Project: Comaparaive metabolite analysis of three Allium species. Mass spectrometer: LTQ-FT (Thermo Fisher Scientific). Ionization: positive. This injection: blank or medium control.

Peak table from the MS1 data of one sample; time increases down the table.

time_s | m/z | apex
5 | 235.181 | 3.7e5
9 | 540.614 | 2.2e5
11 | 235.181 | 4.9e5
11 | 265.954 | 1.5e5
15 | 265.954 | 1.5e5
15 | 540.614 | 1.5e5
15 | 267.951 | 1.1e5
15 | 307.997 | 7.7e4
16 | 235.181 | 5.2e5
16 | 309.005 | 1.4e5
18 | 309.998 | 1.0e6
23 | 311.996 | 2.2e5
25 | 376.039 | 1.1e5
35 | 311.995 | 2.9e5
35 | 376.039 | 1.0e5
35 | 540.949 | 6.6e4
36 | 265.954 | 9.3e4
48 | 235.181 | 3.5e5
52 | 810.436 | 2.3e5
52 | 810.453 | 8.3e4
52 | 811.377 | 7.1e4
52 | 265.954 | 7.0e4
55 | 235.181 | 3.4e5
59 | 308.002 | 6.6e5
59 | 311.002 | 9.4e4
63 | 810.417 | 3.9e6
63 | 308.001 | 1.3e6
63 | 609.272 | 9.0e5
63 | 235.181 | 6.2e5
63 | 311.995 | 4.8e5
63 | 611.289 | 3.0e5
63 | 810.938 | 2.2e5
63 | 540.614 | 2.0e5
63 | 376.039 | 1.9e5
63 | 265.954 | 1.7e5
63 | 378.037 | 1.2e5
63 | 267.951 | 1.1e5
63 | 811.439 | 9.6e4
63 | 810.954 | 7.5e4
63 | 553.932 | 6.9e4
72 | 309.999 | 5.6e5
80 | 308.001 | 8.6e5
80 | 265.954 | 8.7e4
80 | 540.614 | 8.4e4
89 | 311.995 | 3.2e5
89 | 540.947 | 7.5e4
99 | 265.954 | 9.8e4
102 | 235.181 | 4.5e5
102 | 311.002 | 1.3e5
102 | 265.954 | 1.1e5
102 | 309.995 | 1.1e5
102 | 307.997 | 6.6e4
106 | 311.995 | 3.5e5
108 | 308.001 | 8.9e5
108 | 540.614 | 8.2e4
117 | 309.998 | 8.3e5
118 | 308.002 | 5.1e5
118 | 267.951 | 8.8e4
120 | 610.276 | 1.8e5
124 | 309.998 | 8.6e5
124 | 265.954 | 9.8e4
124 | 267.951 | 7.5e4
126 | 376.039 | 1.1e5
139 | 610.285 | 1.5e6
139 | 308.001 | 1.1e6
139 | 235.181 | 4.8e5
139 | 311.995 | 3.9e5
139 | 810.380 | 2.6e5
139 | 553.263 | 1.7e5
139 | 376.039 | 1.3e5
139 | 265.954 | 1.3e5
139 | 540.614 | 1.1e5
139 | 810.343 | 1.1e5
139 | 378.036 | 1.0e5
139 | 609.241 | 1.0e5
139 | 570.327 | 8.8e4
139 | 818.416 | 8.4e4
141 | 609.272 | 7.3e5
156 | 309.998 | 7.6e5
156 | 235.181 | 4.3e5
156 | 311.995 | 2.9e5
156 | 376.039 | 1.1e5
156 | 309.004 | 8.7e4
165 | 308.002 | 4.8e5
167 | 540.613 | 1.1e5
167 | 811.377 | 8.3e4
167 | 267.951 | 6.9e4
168 | 309.998 | 7.5e5
168 | 265.954 | 8.9e4
171 | 235.181 | 2.6e5
180 | 308.002 | 5.4e5
180 | 376.039 | 9.9e4
182 | 376.038 | 7.1e4
185 | 609.273 | 4.5e5
185 | 311.995 | 2.2e5
186 | 309.999 | 4.6e5
200 | 308.001 | 5.8e5
204 | 265.954 | 9.8e4
204 | 267.951 | 8.0e4
206 | 308.002 | 7.5e5
